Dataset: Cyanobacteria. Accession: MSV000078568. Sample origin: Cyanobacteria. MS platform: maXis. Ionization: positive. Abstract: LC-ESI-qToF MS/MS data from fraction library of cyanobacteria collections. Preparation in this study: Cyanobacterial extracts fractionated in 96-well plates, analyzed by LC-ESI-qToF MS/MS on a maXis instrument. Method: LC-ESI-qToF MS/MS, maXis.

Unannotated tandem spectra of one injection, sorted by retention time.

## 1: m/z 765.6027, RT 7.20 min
#mass/charge,intensity
133.0856,8
175.9525,7
223.0940,7
288.9193,15
310.1832,7
311.2562,100
311.2993,5
311.3774,5
312.2600,21
313.1874,7
327.1650,6
340.1864,7
348.9865,6
381.1459,9
395.9115,7
424.8966,7
435.1857,7
451.8713,8
477.3107,4
477.3687,6
479.3879,6
492.8804,7
498.9196,8
532.2978,7
581.2631,9
617.8030,8
622.3129,6
666.0415,6
672.7769,8
732.7957,7
750.5083,6
763.9591,6

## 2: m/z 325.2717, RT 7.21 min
#mass/charge,intensity
103.0357,7
109.1086,10
119.0853,13
147.0780,7
147.1190,8
157.9825,10
167.0419,7
173.1336,6
179.1079,8
197.1329,9
235.1336,9
248.2390,8
252.2026,7
255.0775,8
257.0712,7
263.2023,8
267.2150,7
280.0704,8
282.2362,7
285.0652,9
285.2839,7
285.7242,8
286.2895,10
300.9186,7
305.7089,6
307.1826,8
315.1131,7
323.2262,6
325.2713,100

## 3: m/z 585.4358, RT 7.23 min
#mass/charge,intensity
116.1156,5
119.0854,5
195.0957,5
226.9496,4
252.8798,6
277.2097,4
285.1597,5
297.2499,5
298.2390,4
311.2537,23
311.2919,5
312.2634,4
327.6976,5
332.2057,4
337.1977,4
351.1837,4
356.8344,5
387.1768,4
393.2943,4
397.0965,5
428.2592,4
430.9323,4
441.7873,4
448.9190,4
449.1763,4
477.3253,5
507.3469,4
509.3303,4
510.5671,4
567.4027,4
572.7153,5
583.2967,4
583.3760,3
585.4339,100

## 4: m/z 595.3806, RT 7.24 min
#mass/charge,intensity
145.8786,5
264.9945,5
275.1959,4
279.1755,4
298.1737,3
305.1932,5
306.2071,4
309.2551,4
309.3601,4
311.2564,100
312.2549,15
313.2650,3
316.2134,3
317.1093,3
325.2558,4
331.1908,4
365.0584,4
366.8211,4
395.2030,4
399.2650,4
414.8482,4
493.3019,4
505.3047,5
512.1775,4
549.2460,5
553.2693,4
575.4478,3
579.4125,4
593.3204,3
593.4378,3
595.3820,17

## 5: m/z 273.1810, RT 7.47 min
#mass/charge,intensity
95.0842,4
100.0835,5
105.0680,5
111.0612,4
111.1183,4
118.0993,6
123.1183,4
124.1196,4
131.1070,4
142.1267,5
155.1463,4
168.1165,6
173.1548,4
174.1199,4
180.9803,4
194.9041,4
211.2074,5
212.2082,15
213.2116,7
217.2291,4
229.1000,5
229.2167,19
230.2216,52
230.2884,5
231.2228,4
241.1321,4
247.2253,3
248.2359,3
271.0714,4
271.1140,5
271.2221,4
271.3369,4
273.1809,100

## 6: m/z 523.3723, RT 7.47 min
#mass/charge,intensity
159.1205,10
177.1665,6
188.0496,7
193.2018,7
196.1090,6
211.1040,10
212.2072,6
242.2769,7
271.1271,6
273.1799,100
274.1850,15
275.1795,7
285.1733,7
291.1566,6
294.2142,8
311.2218,7
325.2451,6
343.3361,7
355.2498,6
359.2259,7
371.1605,7
373.2531,6
390.7017,12
421.1841,6
433.4812,6
454.2354,8
455.3109,14
481.2513,8
483.4062,7
511.6689,8
516.4114,6
517.4144,12
520.3219,7
521.3383,19
521.3757,6
523.3695,47

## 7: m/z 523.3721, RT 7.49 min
#mass/charge,intensity
170.9645,6
211.2111,10
267.0754,5
271.1173,5
273.1781,100
274.1812,8
283.2574,6
283.8674,7
304.1941,5
340.2124,6
400.8176,6
410.2361,5
440.3580,8
447.3140,6
477.2951,5
478.1477,6
481.3955,15
497.4128,6
499.3910,10
515.4018,6
520.3946,10
521.3712,6
523.3713,53

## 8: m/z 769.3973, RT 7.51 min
#mass/charge,intensity
195.0125,11
223.0954,14
241.1101,19
242.1066,11
267.1630,30
268.1685,12
271.1715,12
273.1776,16
274.0285,10
285.1780,12
286.1705,12
303.1854,11
308.2026,12
323.1484,24
341.1539,32
351.1766,33
396.2009,9
409.3256,9
423.1989,18
449.2271,10
451.2265,30
452.2281,12
495.3566,10
496.3828,19
496.4855,13
497.3676,25
499.3737,16
545.3864,15
551.2935,14
641.3190,19
651.3445,15
652.3273,11
726.5975,11
766.5429,10
767.4514,14
769.3976,100

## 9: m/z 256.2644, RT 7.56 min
#mass/charge,intensity
97.9505,4
114.1041,4
130.9998,4
135.8550,6
145.1055,5
146.0997,6
167.0240,4
187.9962,3
189.1685,10
213.0138,6
215.8641,4
231.9493,5
237.2228,6
253.7666,5
256.2625,100

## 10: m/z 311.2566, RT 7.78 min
#mass/charge,intensity
127.0732,6
143.1466,8
149.0230,4
217.1913,4
221.1483,5
234.1100,5
246.8681,5
251.1646,4
254.9607,6
267.1798,5
269.1843,6
270.0895,5
271.1405,5
289.1872,5
305.1776,4
307.2184,4
308.1471,4
309.1286,8
309.1671,6
309.2052,8
311.2563,100

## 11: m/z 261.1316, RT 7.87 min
#mass/charge,intensity
137.1432,9
160.1262,9
179.0362,8
195.1068,6
196.0838,7
202.0055,7
204.9609,6
206.9231,7
244.1825,7
245.1164,6
258.2748,6
258.3206,11
259.0797,7
259.1264,9
259.1978,6
259.2881,8
261.1324,100

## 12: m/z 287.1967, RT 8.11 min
#mass/charge,intensity
150.0645,9
159.1356,9
183.2094,9
220.9409,9
226.2261,8
229.2175,11
235.1279,9
243.2310,17
244.2389,21
245.2288,10
266.9583,9
268.3258,8
269.3048,9
281.1779,7
285.0973,9
285.3054,11
287.1967,100

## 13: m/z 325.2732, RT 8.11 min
#mass/charge,intensity
97.0976,13
109.0651,8
111.0801,8
121.1073,9
131.0888,9
133.1040,7
135.0791,13
149.1419,10
152.1170,7
153.0905,7
154.0896,8
162.1424,14
169.0975,9
184.2129,7
189.1237,8
199.1363,10
211.1069,8
213.1098,7
217.1529,9
221.1451,11
231.1772,8
231.8980,8
241.1951,16
262.2096,12
262.7154,11
277.1011,8
277.2191,39
277.9001,8
278.2201,21
281.1786,13
282.1765,8
285.1732,8
299.1919,8
323.1924,9
325.2728,100

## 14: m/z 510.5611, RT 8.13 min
#mass/charge,intensity
230.9200,7
239.1458,6
255.2845,6
258.2792,8
268.2899,7
282.3191,7
283.3042,6
286.3440,6
298.1668,6
382.2620,7
423.1959,6
423.4743,6
424.2447,7
430.1476,8
430.2426,7
437.6680,7
438.2928,7
441.6660,8
443.2694,6
450.5102,8
452.9763,7
485.1492,6
492.5581,6
504.0797,6
507.3156,14
507.8179,13
508.3279,6
508.3740,7
508.5777,12
508.8049,7
510.5611,100

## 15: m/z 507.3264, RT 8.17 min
#mass/charge,intensity
133.1060,39
175.1400,40
220.9374,31
226.9536,27
246.0705,24
254.2751,20
254.2991,29
258.2851,24
268.2958,29
282.3168,34
405.7928,32
407.1972,27
410.2471,25
424.3176,30
437.2342,24
445.8072,30
448.3448,24
456.9489,24
463.7685,26
465.3170,24
492.5580,41
493.5440,24
493.5750,26
504.2843,22
504.8362,28
505.4179,24
507.3212,100

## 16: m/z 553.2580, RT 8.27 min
#mass/charge,intensity
128.0797,8
138.1400,6
160.0302,4
173.0732,7
190.1757,6
191.1815,5
193.1127,5
240.2668,8
257.0965,5
281.1369,5
282.9017,5
291.8694,5
303.1770,4
337.2298,6
341.2474,7
371.2362,4
377.1999,5
390.9170,5
392.0629,6
401.3187,5
411.8283,6
421.2483,7
467.1347,6
492.5552,5
497.4647,7
510.5021,6
510.8169,6
522.3290,5
549.0908,5
550.2506,9
550.3647,5
550.5981,4
551.2148,5
551.3527,32
553.2573,100

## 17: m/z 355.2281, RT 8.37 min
#mass/charge,intensity
97.1035,8
109.1047,11
119.0681,7
143.8879,10
178.1002,9
187.0657,7
202.9658,9
216.9184,10
249.1748,8
256.0262,9
288.9222,19
289.1700,7
306.1830,12
313.2879,10
315.1612,9
317.2159,10
325.2237,9
329.1911,8
331.3431,12
335.3077,8
335.9346,8
338.3098,9
353.2629,16
353.3129,7
355.2285,100

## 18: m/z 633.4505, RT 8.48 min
#mass/charge,intensity
105.0679,20
147.1170,58
181.1247,26
226.9520,39
235.2070,26
260.9921,19
275.2155,29
288.2362,21
294.9039,21
311.2566,20
331.2290,57
335.8101,19
337.0208,47
345.2302,21
362.9227,34
371.2137,20
393.0893,65
430.9099,23
432.8304,25
433.2860,21
469.1194,60
475.2531,22
496.9321,20
525.1844,42
532.6374,20
547.6935,19
558.4493,21
568.8350,20
571.4258,37
576.1685,18
579.7762,24
581.2392,100
587.4398,22
617.4318,19
620.4273,19
633.4494,94

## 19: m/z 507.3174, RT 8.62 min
#mass/charge,intensity
167.1426,44
175.0747,36
200.9577,56
227.0712,33
232.9783,33
240.2892,45
245.1012,35
254.2835,40
255.2974,40
269.3016,38
282.3154,100
286.3087,46
296.8454,39
310.3434,46
380.4473,34
382.2001,39
395.1599,39
396.2090,38
419.2259,35
437.1776,23
459.2292,50
463.3596,26
464.3615,32
465.3570,33
467.3556,42
486.3954,34
488.3418,42
492.5472,100
505.2808,35
505.3320,46
507.3156,64

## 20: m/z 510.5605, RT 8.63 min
#mass/charge,intensity
95.0940,5
96.0864,5
137.1341,6
183.9997,4
187.0494,5
239.2410,12
242.2833,4
253.2315,6
254.2849,14
255.2904,4
257.2472,18
275.2483,4
286.3163,14
287.3117,4
292.2684,4
307.1660,5
354.2155,5
380.3232,6
383.2749,4
395.7299,6
408.4565,4
413.2369,5
442.2439,5
443.0646,5
465.0782,4
469.3284,5
469.3845,6
492.3614,4
492.5453,7
492.9931,5
507.2958,5
507.3279,7
508.3307,11
508.5269,5
508.5849,9
510.5591,100

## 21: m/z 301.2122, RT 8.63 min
#mass/charge,intensity
128.1523,5
140.1124,5
147.1121,6
149.0521,5
168.7909,6
221.2222,4
239.2401,4
240.2462,4
257.2439,16
258.2514,25
258.7531,4
259.1342,6
259.2551,4
269.1842,5
277.2603,4
278.2754,4
284.1795,4
298.3147,4
299.1130,4
299.1569,5
299.3103,4
299.3506,5
301.2126,100

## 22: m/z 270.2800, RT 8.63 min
#mass/charge,intensity
100.0776,4
111.1117,4
209.1108,4
251.1773,4
252.2096,4
268.0881,4
270.2807,100

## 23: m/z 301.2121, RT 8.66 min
#mass/charge,intensity
96.0863,5
98.1102,5
107.0850,5
110.1039,6
123.1177,6
128.1524,5
139.1104,5
140.8931,5
146.1263,6
152.1513,4
159.1179,4
179.1801,4
189.0607,6
198.8639,5
207.2039,5
219.2136,5
220.2166,5
222.2281,4
239.2381,9
240.2432,15
241.2393,4
256.2489,5
257.2486,26
258.2515,52
259.2526,8
259.2877,6
276.2617,12
281.2511,6
283.1763,5
294.8186,6
299.1174,5
299.1529,5
299.1801,5
299.2263,5
299.2789,5
301.2113,100

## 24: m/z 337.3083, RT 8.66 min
#mass/charge,intensity
89.0654,5
97.0994,5
103.0742,5
111.1163,11
117.0741,6
149.0179,5
157.1080,6
157.1557,7
185.1947,5
197.2254,8
209.1048,5
209.1508,6
209.1882,5
211.2168,6
236.1299,5
239.0842,7
257.2460,10
258.2491,7
276.2251,19
276.3229,7
276.7225,16
285.2305,15
285.7314,21
289.1766,5
294.2273,8
294.7366,15
295.1973,15
296.1989,9
298.3287,6
303.2401,5
313.2027,14
314.2057,7
315.2019,6
331.2124,7
335.2963,6
337.3066,100

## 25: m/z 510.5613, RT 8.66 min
#mass/charge,intensity
95.0873,8
111.1180,4
113.1050,4
123.1188,4
125.1041,4
137.1409,3
139.1486,7
168.1500,4
179.1748,4
197.1611,4
215.2010,3
222.2355,3
236.1268,5
239.2376,92
240.2388,10
252.8766,4
254.2878,10
255.2877,4
257.2469,84
258.2503,12
258.2776,7
260.2982,4
269.2949,3
270.3214,4
275.2607,11
282.1563,4
282.3148,8
286.3103,6
339.3830,4
423.1549,4
492.5463,11
493.5583,5
507.8020,4
508.3310,4
508.5850,11
510.5615,100

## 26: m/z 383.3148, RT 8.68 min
#mass/charge,intensity
149.1392,6
159.1152,4
163.0329,4
215.1102,5
219.1839,4
230.1099,5
255.1221,3
295.1944,15
296.2065,7
297.2016,3
301.2127,4
313.2030,15
314.1843,4
314.2080,7
331.2150,4
333.2218,4
343.2462,4
346.1737,4
347.1891,5
350.7397,5
360.2497,3
369.1917,4
381.2083,4
381.2952,13
383.3129,100

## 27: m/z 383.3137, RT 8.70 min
#mass/charge,intensity
98.0412,5
159.0401,4
201.0901,4
213.0865,3
247.0742,4
247.1054,5
279.2320,6
295.1920,7
296.1871,3
296.2180,4
299.1505,5
301.2091,4
313.2031,11
342.1863,5
342.2365,4
358.2645,3
360.2488,3
365.1344,3
368.7410,4
381.2237,4
381.2971,4
383.3131,100

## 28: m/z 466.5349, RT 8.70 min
#mass/charge,intensity
129.0504,7
158.9698,8
188.1505,10
189.1647,10
214.2521,10
242.2799,9
250.1810,7
262.9250,7
289.2815,8
301.2126,7
357.2330,8
366.2686,8
379.2057,9
397.1600,11
401.2279,7
410.1633,9
424.3635,7
443.1855,7
449.3323,8
463.2701,9
463.2986,14
464.2888,8
464.3353,8
466.5342,100

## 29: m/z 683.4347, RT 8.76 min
#mass/charge,intensity
163.0006,5
163.1450,7
215.0552,9
226.9531,13
227.1941,7
247.2026,6
262.9219,11
272.9424,8
275.1971,6
278.9728,7
281.9091,6
297.9196,7
353.2906,6
366.1508,8
367.2179,8
369.2057,8
371.2204,9
373.2071,7
386.1869,7
448.3635,6
456.1208,7
487.3527,8
517.3617,6
566.8865,7
581.3596,6
613.3340,6
614.3480,8
618.2934,9
637.2957,5
654.6270,8
678.3644,6
679.4845,8
683.4362,100

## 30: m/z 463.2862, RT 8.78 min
#mass/charge,intensity
218.0922,42
227.9624,50
240.7611,53
247.1428,39
277.1869,59
290.1722,50
335.2924,43
384.8343,44
393.2151,81
397.1796,43
412.7063,48
428.7409,49
446.3248,47
461.3164,43
463.2834,100

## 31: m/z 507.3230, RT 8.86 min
#mass/charge,intensity
155.0741,31
165.0874,36
222.0630,41
226.9568,30
232.9959,41
254.2856,100
255.1219,40
257.2466,29
258.2755,30
268.2959,39
282.3139,50
287.1759,34
306.8930,34
396.2990,39
421.2204,32
459.2078,34
463.3015,40
464.7291,30
489.3438,40
492.5475,89
493.5750,49
502.3777,30
504.3737,40
505.3400,26
507.3259,99

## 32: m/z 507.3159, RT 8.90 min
#mass/charge,intensity
113.0243,58
142.0527,48
178.0147,47
221.0557,41
240.2653,47
245.1129,37
254.2816,83
258.2762,60
268.3039,37
269.2975,38
282.3138,95
286.3161,44
288.9171,47
303.9434,42
351.2015,49
373.2829,46
394.4349,48
395.4356,41
404.7829,36
408.4591,44
412.0913,40
425.1747,40
434.7531,46
437.2757,66
461.0720,51
465.8322,58
475.3087,40
488.3975,47
489.3612,39
490.4316,39
492.5463,100
493.5465,37
504.3332,39
505.2857,37
505.3482,36
505.3975,45

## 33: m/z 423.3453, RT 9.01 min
#mass/charge,intensity
105.0691,8
122.1168,8
125.1396,9
133.1453,9
137.1339,7
149.1424,8
158.9623,8
162.1372,7
180.1458,7
189.1291,8
190.1678,7
191.1799,9
203.1727,10
205.1983,8
207.1812,10
212.0419,7
215.1776,8
216.9331,8
218.9131,7
221.9388,8
227.1789,7
266.9907,8
270.2264,10
271.2055,8
299.2331,8
315.2972,8
330.0869,8
356.1880,10
385.3969,8
386.2295,7
402.2251,9
407.3758,11
408.3594,8
421.2246,9
421.3063,21
423.3451,100

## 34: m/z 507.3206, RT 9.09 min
#mass/charge,intensity
109.0983,30
140.0698,30
155.0743,38
189.1017,31
191.1792,33
226.9531,26
240.2619,19
240.2911,28
254.2869,23
255.2865,27
256.2967,34
258.2794,33
258.7303,30
268.2996,31
282.3131,61
283.3209,26
286.3022,42
296.3323,34
312.7402,42
338.3797,36
354.2037,27
391.2445,26
421.2166,26
437.2450,27
465.5454,27
492.5523,71
503.7489,28
505.2741,23
505.3225,31
505.3628,28
507.3242,100

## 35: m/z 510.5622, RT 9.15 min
#mass/charge,intensity
139.0143,2
170.9933,2
197.9838,2
226.9573,2
240.2723,2
241.2784,2
254.2853,7
258.2788,5
282.3154,6
284.2969,2
285.3146,2
286.3135,2
289.9185,2
300.2224,2
308.3041,2
311.1728,2
311.3414,2
338.3722,2
369.0658,2
398.3671,2
411.7695,2
466.3365,2
467.8032,2
471.1107,2
476.7998,2
492.5566,3
493.5597,2
495.4220,2
507.3234,4
507.7958,2
507.8362,2
508.2938,2
508.3364,6
508.4518,2
508.5822,15
510.5626,100

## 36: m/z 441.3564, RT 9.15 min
#mass/charge,intensity
119.0855,6
149.1322,6
215.1049,6
221.9688,6
260.1187,5
295.1915,6
306.9078,7
319.1899,4
353.1150,5
357.1920,6
371.1684,6
372.7844,6
387.8079,5
402.1139,5
419.0467,5
438.2364,10
441.3563,100

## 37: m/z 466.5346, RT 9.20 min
#mass/charge,intensity
205.1179,7
222.9602,6
242.2870,6
262.9187,8
265.9649,9
268.7857,8
270.3183,10
354.7698,8
375.8725,8
385.2409,9
451.2204,10
452.3626,7
463.1655,7
463.2890,17
463.3626,9
463.7914,19
464.2749,7
464.3141,8
464.3442,7
466.5334,100

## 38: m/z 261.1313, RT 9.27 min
#mass/charge,intensity
167.1114,8
226.1450,5
259.0746,14
259.1072,16
259.1689,6
259.2201,6
261.1313,100

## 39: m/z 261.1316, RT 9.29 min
#mass/charge,intensity
207.1747,8
219.1011,7
259.0791,9
259.2798,9
261.1311,100

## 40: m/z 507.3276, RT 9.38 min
#mass/charge,intensity
146.0153,34
157.0980,30
159.9647,26
187.0814,42
198.2240,30
220.9314,23
225.0446,26
228.1183,27
229.0963,28
232.1308,35
243.1258,28
254.2848,31
254.3111,32
255.2870,32
258.2804,40
268.2979,28
271.3164,32
282.3167,100
284.3314,26
286.3126,39
294.3568,25
306.8925,28
335.3428,32
339.3822,36
366.4087,25
404.9670,28
420.2317,28
435.2304,26
437.2402,26
438.2350,25
464.3495,24
467.3153,25
479.3525,25
492.5587,65
505.3004,26
507.3230,63
